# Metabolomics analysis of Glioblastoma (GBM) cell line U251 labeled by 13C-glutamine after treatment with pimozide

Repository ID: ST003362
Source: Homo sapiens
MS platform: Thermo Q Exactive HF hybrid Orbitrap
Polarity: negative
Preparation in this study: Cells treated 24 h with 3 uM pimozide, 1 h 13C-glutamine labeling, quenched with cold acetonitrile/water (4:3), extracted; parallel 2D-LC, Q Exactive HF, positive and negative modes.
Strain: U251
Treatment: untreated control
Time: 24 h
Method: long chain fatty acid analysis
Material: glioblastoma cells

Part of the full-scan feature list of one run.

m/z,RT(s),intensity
285.207,384,1.1e5
270.171,384,1.1e5
380.245,385,6.9e4
249.153,385,5.5e4
447.165,385,8.4e4
251.165,386,6.2e4
360.276,386,7.2e4
346.260,386,6.5e4
283.101,388,7.3e4
187.134,389,3.6e5
185.082,390,2.7e5
317.107,390,8.2e4
253.181,390,1.6e5
201.114,391,1.1e5
265.142,392,1.2e5
264.992,393,1.1e5
353.197,393,7.1e4
454.085,393,6.8e4
237.150,393,1.2e5
436.120,393,7.0e4
459.079,393,1.4e5
225.150,395,1.6e5
379.234,399,1.2e5
365.219,400,1.0e5
361.132,400,1.1e5
313.148,402,7.2e4
337.054,402,3.2e5
340.196,403,1.6e5
461.180,403,7.6e4
447.163,403,7.1e4
359.292,404,7.2e4
700.897,404,8.4e4
345.277,404,7.8e4
191.108,405,1.7e5
237.150,406,1.4e5
215.166,407,1.2e5
310.174,408,2.7e5
340.196,410,1.3e5
269.130,410,1.4e5
427.066,411,7.7e4
247.137,411,1.9e5
461.072,411,1.5e5
547.013,411,5.6e4
492.077,411,5.6e4
515.080,411,5.4e4
212.138,411,7.0e4
324.232,411,3.0e5
351.250,411,8.1e4
461.210,411,7.0e4
371.176,411,6.8e4
279.127,412,9.3e4
229.010,412,5.8e4
331.261,412,3.3e5
262.994,412,7.4e4
482.298,413,5.4e4
467.280,413,1.6e5
329.086,413,7.6e4
410.303,413,1.4e5
481.296,413,1.7e5
229.145,414,2.0e5
459.219,414,6.7e4
337.171,415,1.6e5
229.181,415,7.5e4
199.134,416,1.7e5
313.166,416,9.3e4
197.072,416,6.4e4
209.145,416,5.9e4
454.293,418,8.3e4
451.318,418,8.9e4
437.302,419,9.9e4
227.166,421,1.8e5
399.323,421,6.1e4
305.086,421,2.9e5
372.276,422,1.0e5
311.187,422,6.2e4
427.355,423,1.2e5
441.370,423,1.0e5
271.155,423,5.6e4
281.176,424,8.5e4
286.239,425,2.7e5
201.150,425,1.2e5
209.155,425,8.3e4
401.005,426,7.4e4
194.083,426,6.2e4
245.003,426,6.6e4
388.271,426,2.5e5
448.163,426,7.9e4
549.104,426,5.9e4
654.421,427,2.0e5
376.216,428,3.5e5
461.181,428,1.1e5
321.017,429,7.9e4
287.033,429,5.5e4
237.150,429,9.7e4
358.994,429,1.0e5
387.029,429,9.4e4
351.145,429,5.9e4
337.030,429,9.7e4
369.039,429,6.6e4
313.011,429,5.9e4
